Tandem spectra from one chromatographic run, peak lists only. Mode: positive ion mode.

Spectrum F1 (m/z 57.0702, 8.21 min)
| m/z | rel. int. |
|---|---|
| 53.0025 | 999 |
| 53.9977 | 251 |
| 55.0545 | 239 |
| 55.0182 | 166 |

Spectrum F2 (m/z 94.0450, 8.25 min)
| m/z | rel. int. |
|---|---|
| 71.0291 | 999 |
| 80.0344 | 402 |
| 53.0389 | 153 |
| 50.9018 | 34 |

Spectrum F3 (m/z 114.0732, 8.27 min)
| m/z | rel. int. |
|---|---|
| 72.9371 | 999 |
| 90.9476 | 641 |
| 91.0573 | 332 |
| 108.9582 | 173 |
| 73.0468 | 88 |
| 72.0808 | 48 |
| 86.0712 | 16 |
| 68.0496 | 15 |
| 55.9347 | 12 |

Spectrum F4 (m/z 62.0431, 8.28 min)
| m/z | rel. int. |
|---|---|
| 62.0432 | 999 |
| 59.5213 | 84 |
| 57.4992 | 36 |

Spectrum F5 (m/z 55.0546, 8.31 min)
| m/z | rel. int. |
|---|---|
| 55.0545 | 999 |
| 53.0389 | 387 |
| 53.0026 | 173 |
| 53.0138 | 23 |
| 51.0233 | 14 |

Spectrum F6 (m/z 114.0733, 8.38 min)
| m/z | rel. int. |
|---|---|
| 72.9371 | 999 |
| 90.9476 | 656 |
| 91.0573 | 405 |
| 108.9582 | 161 |
| 73.0468 | 104 |
| 72.0808 | 58 |
| 68.0496 | 20 |
| 86.0713 | 14 |
| 55.9346 | 13 |
| 55.0547 | 11 |
| 79.0209 | 11 |

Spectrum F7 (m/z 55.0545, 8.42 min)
| m/z | rel. int. |
|---|---|
| 55.0545 | 999 |
| 53.0389 | 398 |
| 53.0025 | 184 |
| 51.0233 | 19 |

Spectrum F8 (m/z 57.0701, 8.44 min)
| m/z | rel. int. |
|---|---|
| 53.0026 | 999 |

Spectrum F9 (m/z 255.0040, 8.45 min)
| m/z | rel. int. |
|---|---|
| 209.0115 | 999 |
| 113.0583 | 594 |
| 139.9843 | 86 |
| 255.0031 | 85 |
| 181.1088 | 74 |
| 174.0430 | 70 |
| 182.0056 | 40 |
| 241.0016 | 35 |
| 196.0096 | 28 |
| 208.9914 | 24 |
| 145.0479 | 21 |
| 209.0413 | 20 |
| 213.0009 | 19 |
| 217.0841 | 19 |
| 122.0597 | 18 |
| 209.0317 | 17 |
| 72.0555 | 17 |
| 201.8074 | 15 |
| 81.0773 | 13 |

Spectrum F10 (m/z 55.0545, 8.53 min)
| m/z | rel. int. |
|---|---|
| 55.0545 | 999 |
| 53.0389 | 380 |
| 53.0025 | 169 |
| 51.0232 | 14 |

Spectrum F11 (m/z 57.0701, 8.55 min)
| m/z | rel. int. |
|---|---|
| 53.0025 | 999 |

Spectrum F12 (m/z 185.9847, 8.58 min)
| m/z | rel. int. |
|---|---|
| 126.0550 | 999 |
| 114.0551 | 706 |
| 144.0318 | 636 |
| 85.0284 | 509 |
| 168.0650 | 398 |
| 84.0441 | 320 |
| 157.9138 | 297 |
| 85.9312 | 277 |

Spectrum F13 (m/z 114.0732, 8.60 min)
| m/z | rel. int. |
|---|---|
| 72.9371 | 999 |
| 90.9476 | 648 |
| 91.0573 | 400 |
| 108.9582 | 158 |
| 72.0808 | 131 |
| 73.0468 | 96 |
| 55.0546 | 22 |
| 68.0495 | 19 |
| 86.0712 | 17 |
| 55.9346 | 14 |
| 79.0209 | 10 |

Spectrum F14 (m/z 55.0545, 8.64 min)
| m/z | rel. int. |
|---|---|
| 55.0545 | 999 |
| 53.0389 | 434 |
| 53.0026 | 171 |
| 51.0233 | 15 |

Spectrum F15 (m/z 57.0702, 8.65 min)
| m/z | rel. int. |
|---|---|
| 53.0026 | 999 |
| 55.0545 | 224 |

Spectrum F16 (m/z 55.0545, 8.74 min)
| m/z | rel. int. |
|---|---|
| 55.0545 | 999 |
| 53.0389 | 397 |
| 53.0025 | 191 |
| 51.0233 | 16 |

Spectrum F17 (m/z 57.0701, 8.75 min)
| m/z | rel. int. |
|---|---|
| 53.0026 | 999 |

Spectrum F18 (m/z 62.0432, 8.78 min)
| m/z | rel. int. |
|---|---|
| 62.0432 | 999 |
| 59.5213 | 98 |

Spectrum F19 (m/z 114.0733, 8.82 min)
| m/z | rel. int. |
|---|---|
| 72.9371 | 999 |
| 90.9476 | 665 |
| 91.0573 | 560 |
| 108.9583 | 161 |
| 73.0468 | 128 |
| 72.0808 | 66 |
| 68.0497 | 22 |
| 71.0290 | 21 |
| 69.0699 | 18 |
| 86.0600 | 17 |
| 86.0712 | 16 |
| 79.0543 | 16 |
| 55.9346 | 14 |
| 96.0807 | 14 |
| 79.0210 | 13 |
| 55.0545 | 12 |

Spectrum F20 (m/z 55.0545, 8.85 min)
| m/z | rel. int. |
|---|---|
| 55.0545 | 999 |
| 53.0389 | 365 |
| 53.0025 | 171 |
| 51.0233 | 15 |

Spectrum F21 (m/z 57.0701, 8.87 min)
| m/z | rel. int. |
|---|---|
| 53.0025 | 999 |

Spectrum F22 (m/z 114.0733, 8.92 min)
| m/z | rel. int. |
|---|---|
| 72.9371 | 999 |
| 90.9476 | 633 |
| 91.0573 | 499 |
| 108.9582 | 174 |
| 73.0468 | 127 |
| 72.0808 | 60 |
| 86.0713 | 22 |
| 93.0367 | 15 |
| 69.0700 | 14 |
| 55.9346 | 13 |
| 68.0496 | 13 |
| 79.0210 | 11 |
| 71.0292 | 10 |

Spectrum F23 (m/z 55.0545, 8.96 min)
| m/z | rel. int. |
|---|---|
| 55.0545 | 999 |
| 53.0389 | 411 |
| 53.0025 | 175 |
| 51.0232 | 19 |

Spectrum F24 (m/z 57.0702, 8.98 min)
| m/z | rel. int. |
|---|---|
| 53.0026 | 999 |
| 55.0548 | 247 |

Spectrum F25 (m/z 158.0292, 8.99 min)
| m/z | rel. int. |
|---|---|
| 131.0184 | 999 |
| 158.0293 | 675 |
| 125.0024 | 336 |
| 106.9918 | 115 |
| 97.0744 | 82 |
| 97.0076 | 81 |
| 111.9682 | 34 |
| 134.9724 | 26 |
| 89.9917 | 24 |
| 115.9637 | 21 |
| 112.0757 | 20 |
| 98.0595 | 18 |
| 78.9973 | 17 |
| 116.0705 | 17 |
| 82.9670 | 16 |
| 95.0491 | 16 |
| 137.1359 | 16 |
| 135.8974 | 15 |

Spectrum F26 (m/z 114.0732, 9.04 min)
| m/z | rel. int. |
|---|---|
| 72.9371 | 999 |
| 90.9476 | 647 |
| 91.0573 | 624 |
| 108.9583 | 160 |
| 73.0468 | 139 |
| 72.0808 | 67 |
| 68.0496 | 27 |
| 93.0367 | 17 |
| 55.9347 | 15 |
| 55.0545 | 14 |
| 86.0711 | 13 |
| 81.0003 | 13 |
| 109.0678 | 12 |
| 71.9400 | 11 |
| 79.0208 | 11 |

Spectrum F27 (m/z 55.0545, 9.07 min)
| m/z | rel. int. |
|---|---|
| 55.0545 | 999 |
| 53.0389 | 404 |
| 53.0026 | 186 |
| 51.0232 | 22 |

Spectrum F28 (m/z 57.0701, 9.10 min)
| m/z | rel. int. |
|---|---|
| 53.0026 | 999 |

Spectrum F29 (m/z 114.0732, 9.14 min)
| m/z | rel. int. |
|---|---|
| 72.9371 | 999 |
| 90.9476 | 632 |
| 91.0573 | 618 |
| 108.9583 | 168 |
| 73.0468 | 137 |
| 72.0808 | 61 |
| 69.0699 | 23 |
| 86.0712 | 20 |
| 55.9346 | 18 |
| 68.0496 | 16 |
| 55.0545 | 14 |
| 93.0368 | 12 |
| 79.0208 | 11 |
| 71.0291 | 11 |

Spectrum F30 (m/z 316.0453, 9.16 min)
| m/z | rel. int. |
|---|---|
| 212.0244 | 999 |
| 270.0207 | 856 |
| 223.0113 | 767 |
| 281.0089 | 603 |
| 168.0070 | 558 |
| 252.0103 | 497 |
| 240.0392 | 370 |
| 226.0032 | 264 |
| 316.0475 | 243 |
| 194.9898 | 231 |
| 299.0205 | 208 |
| 241.0228 | 194 |
| 103.0211 | 183 |
| 262.1278 | 80 |
| 207.9931 | 62 |
| 64.9526 | 59 |
| 76.0304 | 58 |
| 62.0452 | 53 |

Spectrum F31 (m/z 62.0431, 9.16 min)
| m/z | rel. int. |
|---|---|
| 62.0432 | 999 |
| 59.5213 | 78 |

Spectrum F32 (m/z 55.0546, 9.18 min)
| m/z | rel. int. |
|---|---|
| 55.0545 | 999 |
| 53.0389 | 366 |
| 53.0025 | 188 |
| 51.0233 | 17 |

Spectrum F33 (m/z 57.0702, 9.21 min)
| m/z | rel. int. |
|---|---|
| 53.0025 | 999 |
| 55.0545 | 217 |

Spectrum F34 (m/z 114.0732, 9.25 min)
| m/z | rel. int. |
|---|---|
| 72.9371 | 999 |
| 91.0573 | 673 |
| 90.9476 | 602 |
| 108.9582 | 162 |
| 73.0467 | 149 |
| 72.0808 | 68 |
| 71.0292 | 21 |
| 69.0700 | 19 |
| 93.0367 | 18 |
| 86.0712 | 17 |
| 68.0496 | 17 |
| 79.0210 | 17 |
| 55.9347 | 13 |
| 109.0679 | 13 |
| 86.0600 | 12 |
| 80.0345 | 12 |
| 55.0545 | 12 |

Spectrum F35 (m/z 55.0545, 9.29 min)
| m/z | rel. int. |
|---|---|
| 55.0546 | 999 |
| 53.0389 | 357 |
| 53.0026 | 168 |
| 51.0233 | 25 |

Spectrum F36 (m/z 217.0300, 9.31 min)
| m/z | rel. int. |
|---|---|
| 217.0299 | 999 |
| 182.0241 | 117 |
| 173.0405 | 35 |
| 181.0164 | 33 |
| 127.9169 | 15 |
| 87.9750 | 13 |
| 202.2539 | 12 |
| 91.8611 | 12 |
| 177.0921 | 12 |
| 130.0112 | 11 |
| 76.0851 | 11 |

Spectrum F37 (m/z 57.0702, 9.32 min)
| m/z | rel. int. |
|---|---|
| 53.0025 | 999 |
| 55.0546 | 316 |

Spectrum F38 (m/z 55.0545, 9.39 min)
| m/z | rel. int. |
|---|---|
| 55.0545 | 999 |
| 53.0389 | 352 |
| 53.0026 | 174 |
| 51.0232 | 14 |

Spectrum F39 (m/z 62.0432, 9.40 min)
| m/z | rel. int. |
|---|---|
| 62.0432 | 999 |
| 59.5214 | 62 |
| 60.3013 | 35 |
| 57.3439 | 29 |

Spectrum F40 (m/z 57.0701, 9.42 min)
| m/z | rel. int. |
|---|---|
| 53.0026 | 999 |

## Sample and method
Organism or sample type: Homo sapiens
Material: serum
Method: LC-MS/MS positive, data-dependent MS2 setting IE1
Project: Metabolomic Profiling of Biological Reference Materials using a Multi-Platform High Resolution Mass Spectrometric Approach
